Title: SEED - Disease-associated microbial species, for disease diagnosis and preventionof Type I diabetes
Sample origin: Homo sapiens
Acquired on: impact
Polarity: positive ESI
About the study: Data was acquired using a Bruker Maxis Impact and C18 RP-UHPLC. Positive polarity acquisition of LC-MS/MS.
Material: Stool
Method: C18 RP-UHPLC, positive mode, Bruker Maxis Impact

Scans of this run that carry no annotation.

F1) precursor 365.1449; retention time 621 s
{"productMz": [90.9785, 105.0363, 158.9688, 226.9585, 243.1069, 363.1859, 363.2176, 365.1451],
 "int": [44, 4, 28, 17, 5, 3, 6, 100]}

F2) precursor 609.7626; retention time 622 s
{"productMz": [90.9781, 226.9560, 337.1115, 471.3504, 590.0774, 590.4127, 590.7484, 591.0798, 606.4662, 607.4777, 607.9288, 608.0873, 608.1854, 609.7616],
 "int": [1, 2, 2, 2, 9, 6, 3, 2, 1, 2, 2, 1, 4, 100]}

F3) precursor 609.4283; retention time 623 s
{"productMz": [129.9901, 135.0060, 158.9711, 226.9571, 265.9681, 389.2617, 447.3080, 471.3557, 563.3925, 590.0806, 590.4145, 606.4411, 607.4729, 609.4277],
 "int": [2, 1, 1, 1, 1, 1, 1, 2, 1, 3, 1, 1, 1, 100]}

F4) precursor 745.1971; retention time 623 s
{"productMz": [226.9559, 265.9707, 409.2780, 438.3058, 438.7977, 447.3037, 496.3396, 525.3630, 554.3868, 697.4951, 741.5113, 741.8386, 742.1744, 745.1970],
 "int": [1, 1, 1, 1, 1, 1, 1, 1, 1, 2, 3, 2, 1, 100]}

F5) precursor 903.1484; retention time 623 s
{"productMz": [158.9694, 226.9590, 362.9358, 563.3936, 679.4718, 697.4907, 699.5087, 833.4713, 873.6241, 874.1303, 874.6265, 900.6719, 901.6389, 903.1476],
 "int": [1, 3, 1, 1, 1, 1, 1, 1, 5, 3, 2, 1, 11, 100]}

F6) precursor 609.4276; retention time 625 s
{"productMz": [447.3005, 471.3592, 607.4698, 609.4272],
 "int": [1, 1, 1, 100]}

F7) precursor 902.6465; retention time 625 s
{"productMz": [175.1385, 186.1293, 226.9579, 447.3014, 505.3463, 563.3931, 621.4431, 679.4667, 737.5209, 873.6241, 874.1284, 902.6439],
 "int": [1, 1, 1, 1, 1, 1, 1, 1, 1, 1, 1, 100]}

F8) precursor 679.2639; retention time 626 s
{"productMz": [226.9571, 337.1131, 338.1163, 339.1120, 365.0657, 365.1450, 366.1476, 367.1524, 435.2943, 590.4904, 660.9456, 676.4985, 677.1287, 677.5254],
 "int": [4, 41, 9, 2, 2, 100, 22, 2, 3, 3, 2, 3, 2, 25]}

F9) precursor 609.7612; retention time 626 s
{"productMz": [447.3017, 505.3437, 563.3882, 609.7600],
 "int": [1, 1, 1, 100]}

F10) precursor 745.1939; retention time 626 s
{"productMz": [226.9557, 265.9679, 409.2779, 438.2960, 467.3172, 525.3599, 699.5017, 741.5032, 741.7565, 741.8387, 742.1841, 742.5222, 743.4941, 745.1937],
 "int": [2, 1, 1, 1, 1, 1, 1, 2, 1, 1, 1, 1, 1, 100]}

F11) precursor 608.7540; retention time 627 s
{"productMz": [158.9685, 226.9551, 265.9687, 337.1107, 351.2357, 380.2576, 389.2580, 409.2775, 438.2982, 447.3022, 505.3448, 563.3867, 605.4779, 608.7531],
 "int": [5, 6, 5, 3, 3, 4, 4, 5, 5, 6, 7, 6, 4, 100]}

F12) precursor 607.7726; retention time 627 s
{"productMz": [129.9912, 158.9673, 226.9560, 265.9693, 331.2157, 389.2650, 438.3001, 447.3033, 467.3165, 496.8392, 505.3469, 563.3862, 605.0867, 605.4710],
 "int": [57, 53, 85, 64, 48, 57, 79, 100, 61, 52, 97, 58, 55, 82]}

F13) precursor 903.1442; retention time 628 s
{"productMz": [447.3007, 505.3475, 563.3889, 679.4755, 901.6347, 903.1450],
 "int": [1, 1, 1, 1, 6, 100]}

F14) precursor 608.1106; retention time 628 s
{"productMz": [129.9915, 226.9562, 265.9693, 389.2627, 409.2760, 438.2937, 447.3010, 467.3219, 505.3464, 563.3964, 605.4532],
 "int": [71, 67, 73, 68, 40, 81, 100, 54, 95, 66, 87]}

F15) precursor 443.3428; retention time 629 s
{"productMz": [90.9789, 107.9694, 129.9903, 177.0350, 179.0715, 259.0418, 315.1048, 333.1107, 337.1105, 389.1754, 441.3250, 443.3444],
 "int": [4, 3, 3, 3, 4, 3, 5, 3, 4, 4, 4, 100]}

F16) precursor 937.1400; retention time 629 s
{"productMz": [226.9557, 901.6388, 902.1323, 902.6423, 902.8473, 902.9452, 903.1439, 903.3355, 903.6451, 903.9984, 904.1473, 904.6479, 905.1438],
 "int": [2, 3, 4, 100, 1, 1, 91, 1, 43, 1, 21, 6, 2]}

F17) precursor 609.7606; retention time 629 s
{"productMz": [447.3000, 609.7603],
 "int": [1, 100]}

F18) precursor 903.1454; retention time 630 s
{"productMz": [901.6357, 903.1449],
 "int": [3, 100]}

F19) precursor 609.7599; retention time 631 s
{"productMz": [389.2591, 447.3014, 505.3422, 609.7598],
 "int": [1, 1, 1, 100]}

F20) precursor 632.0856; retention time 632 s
{"productMz": [90.9793, 158.9677, 226.9563, 317.1778, 609.4257, 609.7596, 610.0939, 610.4271, 610.7635, 628.7717, 629.1085, 629.4438, 629.7761, 630.4899],
 "int": [7, 18, 44, 33, 95, 100, 70, 22, 7, 32, 39, 29, 9, 9]}

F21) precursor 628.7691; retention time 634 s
{"productMz": [158.9678, 226.9562, 315.1631, 317.1788, 318.1807, 609.4261, 609.7582, 610.0936, 610.4258, 610.7670, 625.4550, 625.5118, 626.5172, 628.7731],
 "int": [3, 10, 3, 62, 10, 55, 52, 26, 11, 3, 5, 25, 11, 100]}

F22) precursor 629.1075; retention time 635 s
{"productMz": [158.9687, 226.9550, 317.1788, 318.1828, 609.4263, 609.7610, 610.0942, 610.4282, 610.7605, 625.5105, 626.5200, 627.4405, 627.4702, 629.1083],
 "int": [6, 7, 44, 13, 48, 35, 19, 10, 3, 7, 10, 10, 10, 100]}

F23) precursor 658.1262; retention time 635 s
{"productMz": [216.9284, 226.9581, 282.2892, 592.5350, 593.5403, 609.4355, 609.7560, 610.0980, 638.4371, 654.4650, 655.4877, 655.5246, 656.5818, 658.1257],
 "int": [12, 14, 7, 35, 15, 18, 40, 12, 8, 13, 12, 13, 15, 100]}

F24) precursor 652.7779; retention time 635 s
{"productMz": [226.9553, 337.1118, 338.1148, 609.7609, 610.0920, 628.4330, 628.7725, 629.1061, 629.4467, 649.4523, 649.4802, 649.6929, 650.4957, 652.7815],
 "int": [5, 100, 15, 4, 2, 3, 12, 11, 5, 2, 3, 3, 2, 19]}

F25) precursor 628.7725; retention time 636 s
{"productMz": [90.9789, 158.9689, 226.9549, 317.1783, 318.1833, 389.2579, 409.2776, 609.4264, 609.7570, 610.0929, 610.4331, 625.5122, 626.5123, 628.7729],
 "int": [1, 1, 2, 9, 1, 1, 1, 9, 8, 5, 1, 4, 4, 100]}

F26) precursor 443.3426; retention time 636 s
{"productMz": [129.9889, 158.9675, 177.0277, 179.0720, 259.0433, 315.1045, 333.1129, 389.1759, 441.3218, 443.3416],
 "int": [3, 4, 3, 5, 4, 4, 4, 5, 4, 100]}

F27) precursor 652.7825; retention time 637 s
{"productMz": [226.9515, 337.1110, 338.1138, 339.1155, 609.4252, 628.0990, 628.4288, 628.7738, 629.1080, 629.4452, 649.4387, 649.6846, 649.9330, 652.7800],
 "int": [3, 100, 13, 3, 2, 3, 3, 19, 20, 7, 3, 3, 3, 12]}

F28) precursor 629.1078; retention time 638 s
{"productMz": [218.9258, 226.9571, 317.1790, 447.2953, 609.4273, 609.7585, 610.0914, 610.4301, 621.4277, 625.5088, 626.5139, 627.4325, 627.5128, 629.1070],
 "int": [1, 1, 2, 1, 2, 2, 1, 1, 1, 1, 2, 1, 1, 100]}

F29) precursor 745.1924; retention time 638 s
{"productMz": [158.9671, 226.9561, 265.9682, 496.3420, 675.5055, 699.5019, 700.5022, 701.5220, 721.5043, 721.8323, 722.1694, 722.5128, 743.5222, 745.1945],
 "int": [2, 6, 4, 2, 2, 3, 2, 4, 6, 6, 4, 2, 2, 100]}

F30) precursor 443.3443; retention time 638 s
{"productMz": [129.9922, 179.0734, 226.9553, 259.0411, 441.3324, 443.3415],
 "int": [3, 4, 3, 5, 4, 100]}

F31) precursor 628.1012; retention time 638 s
{"productMz": [216.9252, 218.9250, 226.9574, 317.1793, 389.2610, 447.3023, 563.3854, 609.4261, 609.7599, 610.0944, 621.4349, 625.5126, 626.5131, 628.1018],
 "int": [4, 4, 15, 16, 4, 5, 4, 9, 6, 4, 6, 24, 11, 100]}

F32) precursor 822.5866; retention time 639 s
{"productMz": [216.9274, 226.9540, 467.3177, 799.5493, 799.8909, 800.2268, 800.5550, 802.9095, 803.2447, 803.5777, 818.5437, 819.2152, 821.0756, 822.5851],
 "int": [1, 3, 2, 2, 3, 2, 3, 2, 2, 2, 2, 3, 2, 100]}

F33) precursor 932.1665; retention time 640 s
{"productMz": [117.0939, 226.9562, 447.2965, 621.4259, 679.4689, 737.5134, 853.6038, 902.6453, 903.1526, 928.6240, 929.6830, 930.6552, 932.1651],
 "int": [1, 1, 1, 1, 1, 1, 1, 1, 1, 1, 1, 9, 100]}

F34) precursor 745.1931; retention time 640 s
{"productMz": [158.9680, 226.9559, 265.9672, 699.5070, 700.5104, 701.5205, 721.4974, 721.8341, 722.1689, 722.4888, 741.5209, 743.5138, 743.5423, 745.1937],
 "int": [2, 6, 3, 9, 3, 3, 8, 5, 3, 2, 2, 2, 3, 100]}

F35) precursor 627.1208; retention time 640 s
{"productMz": [158.9679, 216.9284, 226.9560, 317.1791, 389.2610, 438.2931, 447.2992, 467.3188, 505.3441, 525.3586, 563.3900, 621.4294, 625.4443, 625.5136],
 "int": [22, 49, 43, 62, 19, 24, 23, 16, 28, 19, 22, 19, 15, 100]}

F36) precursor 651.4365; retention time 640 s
{"productMz": [158.9676, 226.9574, 337.1115, 338.1145, 339.1186, 628.1032, 628.4362, 628.7733, 629.1060, 629.4402, 629.7756, 630.1074, 630.4411, 649.4446],
 "int": [3, 5, 100, 19, 3, 4, 5, 63, 72, 42, 16, 5, 2, 2]}

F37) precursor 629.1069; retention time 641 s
{"productMz": [317.1788, 629.1063],
 "int": [1, 100]}

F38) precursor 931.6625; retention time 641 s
{"productMz": [226.9553, 389.2594, 679.4740, 795.5558, 929.6793, 931.6622],
 "int": [1, 1, 1, 1, 1, 100]}

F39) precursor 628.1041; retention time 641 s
{"productMz": [226.9566, 317.1788, 380.2557, 389.2582, 409.2727, 438.3012, 447.3009, 467.3177, 505.3420, 563.3869, 621.4285, 625.5107, 626.5176, 628.0995],
 "int": [10, 23, 5, 9, 5, 8, 10, 7, 9, 7, 11, 16, 11, 100]}

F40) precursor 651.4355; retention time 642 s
{"productMz": [226.9558, 337.1115, 338.1150, 339.1188, 628.0977, 628.4409, 628.6871, 628.7719, 629.1065, 629.3801, 629.4404, 629.7751, 630.1115, 649.4835],
 "int": [5, 95, 20, 3, 4, 5, 2, 84, 100, 3, 60, 21, 7, 2]}

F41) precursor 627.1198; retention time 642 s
{"productMz": [158.9685, 216.9256, 226.9563, 317.1773, 380.2499, 389.2556, 409.2736, 438.2951, 447.3026, 496.8395, 505.3453, 563.3868, 621.4287, 625.5084],
 "int": [23, 32, 51, 100, 25, 37, 29, 33, 43, 23, 44, 37, 29, 79]}

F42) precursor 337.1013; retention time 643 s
{"productMz": [135.0024, 335.1778, 337.1014],
 "int": [2, 18, 100]}

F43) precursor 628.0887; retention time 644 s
{"productMz": [117.0908, 226.9492, 317.1706, 389.2473, 438.2868, 447.2878, 467.3008, 496.3197, 505.3305, 563.3666, 621.4109, 625.4929, 626.4975, 628.0818],
 "int": [9, 11, 14, 15, 8, 16, 9, 9, 13, 10, 15, 25, 13, 100]}

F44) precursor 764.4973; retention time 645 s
{"productMz": [158.9543, 226.9397, 438.7788, 467.2907, 496.2937, 525.3223, 621.3916, 699.4633, 700.4636, 701.4845, 740.8015, 745.1580, 761.1512, 764.4952],
 "int": [2, 4, 1, 3, 2, 2, 1, 3, 2, 2, 2, 2, 2, 100]}

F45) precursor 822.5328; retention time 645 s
{"productMz": [216.9124, 380.2354, 409.2618, 438.2734, 467.2846, 467.7929, 525.3234, 554.3520, 583.3702, 818.8463, 819.1763, 820.1859, 820.9434, 822.5364],
 "int": [1, 1, 1, 2, 1, 3, 2, 1, 2, 3, 3, 2, 1, 100]}

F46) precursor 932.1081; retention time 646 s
{"productMz": [563.3501, 621.3907, 679.4315, 737.4686, 930.5991, 932.1082],
 "int": [1, 1, 1, 1, 2, 100]}

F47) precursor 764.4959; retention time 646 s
{"productMz": [216.9159, 218.9117, 226.9422, 354.8795, 389.2285, 409.2508, 419.2389, 631.4387, 701.4815, 737.4611, 761.5179, 762.4680, 762.5224, 764.4960],
 "int": [1, 1, 2, 1, 1, 1, 2, 2, 2, 1, 2, 1, 2, 100]}

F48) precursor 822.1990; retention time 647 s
{"productMz": [438.2665, 467.2871, 496.3177, 525.3322, 554.3540, 583.3752, 758.4858, 799.4979, 818.8485, 819.1800, 819.5229, 819.8530, 820.5168, 822.2018],
 "int": [2, 2, 2, 2, 2, 2, 2, 2, 5, 7, 5, 3, 2, 100]}

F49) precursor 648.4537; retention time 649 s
{"productMz": [158.9659, 164.9213, 337.1109, 338.1102, 628.7690, 629.1075, 629.4372, 629.7827, 645.4828, 646.5270, 646.6450, 648.4521],
 "int": [4, 4, 100, 10, 36, 24, 8, 3, 4, 7, 3, 100]}

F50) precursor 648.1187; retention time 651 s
{"productMz": [117.0926, 226.9536, 337.1106, 338.1148, 389.2631, 628.7737, 629.1063, 629.4456, 629.7736, 630.1121, 645.4556, 645.5124, 646.5167, 648.1195],
 "int": [1, 2, 38, 4, 1, 14, 11, 5, 1, 2, 1, 3, 1, 100]}

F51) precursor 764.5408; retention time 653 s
{"productMz": [216.9258, 226.9574, 467.3185, 496.3449, 631.4813, 699.5068, 700.5062, 701.5137, 740.8440, 741.1810, 741.5190, 741.8565, 761.5720, 764.5421],
 "int": [1, 2, 1, 1, 1, 3, 1, 1, 2, 3, 1, 1, 1, 100]}

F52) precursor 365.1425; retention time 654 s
{"productMz": [90.9777, 129.9882, 158.9673, 226.9577, 243.1043, 349.2128, 363.1943, 363.2148, 365.1420],
 "int": [55, 2, 31, 12, 7, 2, 2, 2, 100]}

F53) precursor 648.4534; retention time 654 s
{"productMz": [226.9556, 337.1104, 338.1130, 438.2923, 447.2985, 628.7721, 629.1078, 629.4409, 648.4536],
 "int": [1, 8, 1, 1, 1, 2, 2, 1, 100]}

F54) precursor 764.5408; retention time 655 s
{"productMz": [158.9668, 216.9256, 218.9228, 226.9556, 447.3012, 496.3429, 631.4803, 699.5074, 737.5036, 740.8447, 741.1810, 741.5158, 741.8412, 764.5408],
 "int": [1, 1, 1, 2, 1, 1, 1, 1, 1, 2, 3, 2, 1, 100]}

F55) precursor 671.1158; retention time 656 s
{"productMz": [226.9562, 265.9661, 606.5533, 647.4449, 647.7849, 648.1180, 648.3606, 648.4529, 648.7879, 649.1232, 649.4568, 649.7867, 667.7072, 667.9510],
 "int": [5, 5, 3, 7, 7, 96, 2, 100, 58, 29, 13, 3, 3, 4]}

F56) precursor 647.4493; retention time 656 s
{"productMz": [175.1358, 226.9551, 337.1104, 338.1115, 389.2557, 409.2720, 438.2991, 447.3005, 496.3383, 621.4284, 628.7675, 629.1043, 645.5148, 647.4469],
 "int": [4, 5, 64, 8, 6, 7, 4, 7, 4, 4, 7, 4, 4, 100]}

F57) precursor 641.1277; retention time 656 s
{"productMz": [380.2536, 389.2626, 409.2742, 438.2991, 447.3002, 467.3175, 496.3392, 505.3422, 525.3564, 638.1007, 638.4358, 638.7739, 639.1057, 639.4592],
 "int": [21, 21, 22, 27, 25, 20, 16, 18, 16, 94, 100, 79, 26, 23]}

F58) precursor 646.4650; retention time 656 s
{"productMz": [337.1106, 351.2291, 380.2492, 389.2560, 409.2729, 438.2953, 447.3006, 467.3157, 467.8191, 496.3423, 505.3303, 563.3885, 621.4277, 643.5339],
 "int": [100, 10, 14, 25, 15, 19, 29, 12, 11, 10, 13, 14, 15, 10]}

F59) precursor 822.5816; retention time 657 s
{"productMz": [226.9564, 409.2780, 467.3175, 525.3608, 764.5389, 764.8694, 804.2124, 804.5519, 818.8903, 819.2277, 819.5608, 819.9045, 820.2366, 822.5824],
 "int": [3, 1, 1, 1, 2, 2, 1, 2, 7, 11, 7, 4, 2, 100]}

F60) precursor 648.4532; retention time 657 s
{"productMz": [337.1104, 338.1133, 447.3004, 648.4527],
 "int": [4, 1, 1, 100]}

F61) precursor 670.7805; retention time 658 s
{"productMz": [226.9527, 265.9674, 647.4450, 647.7804, 648.1183, 648.4526, 648.7874, 649.1233, 649.4561, 649.7902, 667.4589, 667.7036, 667.9484, 668.2036],
 "int": [3, 2, 3, 4, 87, 100, 71, 33, 12, 4, 3, 5, 3, 2]}

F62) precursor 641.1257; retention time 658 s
{"productMz": [117.0903, 175.1356, 380.2516, 389.2565, 409.2751, 438.2979, 447.2987, 467.3188, 496.3401, 505.3434, 638.1011, 638.4410, 638.7687, 639.1041],
 "int": [18, 16, 31, 23, 34, 39, 30, 28, 17, 21, 87, 100, 50, 23]}

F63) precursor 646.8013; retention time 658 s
{"productMz": [175.1363, 337.1107, 380.2531, 389.2587, 409.2740, 438.2988, 447.3004, 467.3168, 496.3309, 505.3431, 525.3574, 563.3871, 621.4300, 643.4560],
 "int": [9, 100, 10, 13, 11, 14, 18, 16, 9, 14, 9, 13, 13, 7]}

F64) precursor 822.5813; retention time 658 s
{"productMz": [226.9559, 764.5381, 764.8687, 804.2296, 804.5671, 804.8848, 818.8942, 819.2297, 819.5663, 819.8976, 820.2312, 820.5651, 820.8726, 822.5834],
 "int": [2, 2, 1, 2, 2, 2, 5, 10, 9, 3, 3, 1, 1, 100]}

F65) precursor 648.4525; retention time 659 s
{"productMz": [337.1098, 648.4524],
 "int": [3, 100]}

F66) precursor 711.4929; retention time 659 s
{"productMz": [158.9654, 226.9553, 365.1417, 366.1477, 401.2367, 648.1129, 648.4517, 648.7885, 691.4761, 691.8063, 708.4992, 708.9581, 709.5160, 711.4947],
 "int": [8, 7, 15, 16, 6, 6, 14, 5, 8, 7, 17, 4, 7, 100]}

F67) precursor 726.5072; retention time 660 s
{"productMz": [158.9681, 216.9263, 226.9543, 648.1234, 648.4550, 648.7885, 689.4673, 711.4749, 722.9819, 723.2522, 723.4881, 723.5464, 723.9891, 726.5031],
 "int": [7, 7, 9, 6, 8, 7, 6, 5, 8, 6, 5, 5, 5, 100]}

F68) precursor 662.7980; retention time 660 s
{"productMz": [117.0916, 158.9664, 175.1347, 226.9556, 380.2549, 389.2553, 409.2740, 447.3007, 505.3415, 506.3484, 563.3860, 621.4272, 648.1151, 662.7963],
 "int": [24, 23, 22, 48, 25, 55, 30, 53, 61, 21, 48, 53, 28, 100]}

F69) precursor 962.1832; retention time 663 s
{"productMz": [960.6818, 962.1887],
 "int": [100, 22]}

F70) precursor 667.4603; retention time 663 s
{"productMz": [90.9787, 158.9691, 226.9554, 648.0110, 648.1188, 648.4534, 648.7870, 649.0513, 649.1234, 649.4570, 664.4783, 665.4724, 667.4651],
 "int": [1, 1, 5, 2, 100, 94, 54, 1, 19, 5, 3, 2, 26]}

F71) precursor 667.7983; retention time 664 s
{"productMz": [158.9676, 226.9561, 648.1182, 648.4517, 648.5757, 648.7867, 649.1242, 649.4570, 649.7908, 664.4771, 665.4811, 665.5330, 667.8014],
 "int": [2, 8, 88, 100, 1, 43, 20, 6, 1, 3, 2, 1, 41]}

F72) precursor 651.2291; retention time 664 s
{"productMz": [337.1091, 648.1176, 648.4516, 648.7862, 649.1209, 649.4551],
 "int": [3, 85, 100, 64, 29, 11]}

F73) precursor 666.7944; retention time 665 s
{"productMz": [158.9655, 216.9306, 226.9536, 265.9660, 648.1178, 648.4523, 648.7863, 649.1212, 649.4587, 663.4739, 663.6922, 663.7888, 664.4739, 666.7937],
 "int": [4, 2, 9, 2, 100, 95, 48, 15, 4, 12, 2, 2, 8, 33]}

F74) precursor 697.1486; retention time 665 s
{"productMz": [90.9792, 158.9666, 216.9269, 218.9250, 226.9550, 648.1183, 648.4529, 648.7859, 649.1241, 649.4539, 678.9544, 693.4731, 695.5204, 697.1501],
 "int": [6, 11, 6, 10, 42, 44, 60, 56, 26, 9, 7, 7, 8, 100]}

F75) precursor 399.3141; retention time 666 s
{"productMz": [90.9767, 129.9883, 158.9658, 261.1094, 397.3676, 399.3137],
 "int": [3, 12, 3, 2, 4, 100]}

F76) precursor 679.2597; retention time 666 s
{"productMz": [226.9541, 337.1099, 338.1123, 365.1412, 366.1054, 366.1458, 367.1487, 648.1202, 648.4551, 648.7889, 649.1068, 676.5452, 677.4670, 677.5219],
 "int": [6, 48, 9, 100, 2, 25, 3, 8, 11, 5, 2, 3, 7, 3]}

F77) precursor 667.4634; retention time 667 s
{"productMz": [90.9769, 129.9886, 158.9676, 226.9557, 265.9674, 467.3154, 648.1164, 648.4530, 648.7852, 649.1221, 649.4575, 664.4747, 665.4739, 667.4647],
 "int": [1, 1, 2, 4, 1, 1, 30, 33, 16, 6, 2, 2, 2, 100]}

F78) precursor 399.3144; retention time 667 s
{"productMz": [129.9892, 158.9694, 187.1232, 397.3087, 397.3616, 399.3141],
 "int": [10, 2, 2, 2, 5, 100]}

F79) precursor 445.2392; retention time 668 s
{"productMz": [90.9737, 107.9693, 158.9673, 179.0676, 226.9534, 259.0388, 315.1016, 333.1152, 371.1644, 389.1764, 390.1784, 443.3401, 443.4439, 445.2376],
 "int": [5, 6, 3, 3, 2, 7, 8, 4, 2, 9, 2, 100, 2, 16]}

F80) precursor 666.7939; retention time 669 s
{"productMz": [158.9674, 226.9533, 409.2778, 447.2979, 467.3129, 496.3428, 648.1178, 648.4523, 648.7878, 649.1182, 663.4720, 663.6947, 664.4781, 666.7926],
 "int": [5, 9, 4, 3, 3, 3, 46, 52, 20, 10, 18, 4, 11, 100]}

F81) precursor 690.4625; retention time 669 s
{"productMz": [158.9682, 216.9262, 226.9536, 648.1168, 648.4507, 648.7805, 666.7956, 667.1247, 667.4628, 667.7996, 668.1337, 668.4698, 668.8004, 687.5308],
 "int": [8, 8, 17, 11, 13, 4, 17, 13, 92, 100, 58, 24, 10, 5]}

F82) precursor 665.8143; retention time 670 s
{"productMz": [158.9669, 226.9553, 265.9657, 409.2738, 447.3002, 467.3213, 505.3352, 621.4266, 648.1185, 648.4518, 648.7877, 663.4730, 663.6934, 664.1922],
 "int": [17, 46, 14, 15, 13, 14, 12, 14, 98, 100, 32, 98, 13, 12]}

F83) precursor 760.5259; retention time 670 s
{"productMz": [226.9550, 265.9677, 351.2283, 352.9041, 438.2975, 445.2385, 467.8145, 496.3370, 525.3636, 583.3993, 757.5707, 758.5439, 758.8638, 760.5280],
 "int": [30, 8, 6, 8, 8, 9, 6, 8, 8, 6, 8, 7, 8, 100]}

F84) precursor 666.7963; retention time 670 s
{"productMz": [158.9664, 226.9545, 447.2993, 467.3199, 496.3365, 554.3777, 563.3846, 648.1157, 648.4504, 648.7864, 649.1189, 663.4750, 664.4778, 666.7939],
 "int": [4, 11, 5, 5, 5, 4, 4, 29, 30, 15, 6, 19, 11, 100]}

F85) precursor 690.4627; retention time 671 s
{"productMz": [158.9659, 216.9254, 226.9562, 648.1183, 666.7900, 667.1292, 667.4654, 667.8000, 668.1352, 668.4706, 668.8015, 669.1420, 687.5070, 688.4657],
 "int": [5, 5, 10, 4, 12, 8, 100, 96, 60, 37, 12, 4, 3, 3]}

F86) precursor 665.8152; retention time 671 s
{"productMz": [158.9666, 226.9549, 389.2571, 409.2757, 438.2964, 447.3005, 467.3181, 496.3370, 563.3776, 621.4250, 648.1176, 648.4485, 648.7930, 663.4736],
 "int": [25, 34, 30, 23, 26, 18, 21, 15, 20, 19, 54, 33, 18, 100]}

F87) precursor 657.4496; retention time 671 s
{"productMz": [117.0946, 317.1792, 380.2558, 389.2562, 409.2733, 409.7790, 438.2937, 438.7925, 467.3172, 496.3362, 554.8799, 654.5418, 655.5433, 657.4485],
 "int": [10, 22, 10, 13, 17, 9, 11, 15, 10, 16, 9, 17, 20, 100]}

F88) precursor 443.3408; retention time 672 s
{"productMz": [158.9671, 175.0377, 179.0706, 259.0390, 315.1028, 333.1121, 337.1109, 389.1733, 441.3002, 443.3401],
 "int": [3, 3, 5, 7, 6, 5, 3, 6, 4, 100]}

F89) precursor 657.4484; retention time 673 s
{"productMz": [117.0919, 317.1736, 342.2257, 380.2488, 389.2523, 409.2714, 438.2973, 447.2985, 467.3124, 496.3430, 525.3590, 654.5331, 655.5340, 657.4503],
 "int": [13, 22, 10, 13, 13, 27, 27, 16, 23, 18, 11, 19, 12, 100]}

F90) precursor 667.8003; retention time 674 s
{"productMz": [648.1179, 667.7996],
 "int": [1, 100]}

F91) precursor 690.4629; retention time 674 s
{"productMz": [158.9665, 216.9281, 226.9553, 666.7943, 667.1275, 667.4659, 667.5799, 667.6360, 667.7989, 668.1348, 668.4683, 668.8014, 669.1368, 687.4810],
 "int": [1, 2, 4, 4, 3, 98, 1, 1, 100, 68, 34, 14, 5, 2]}
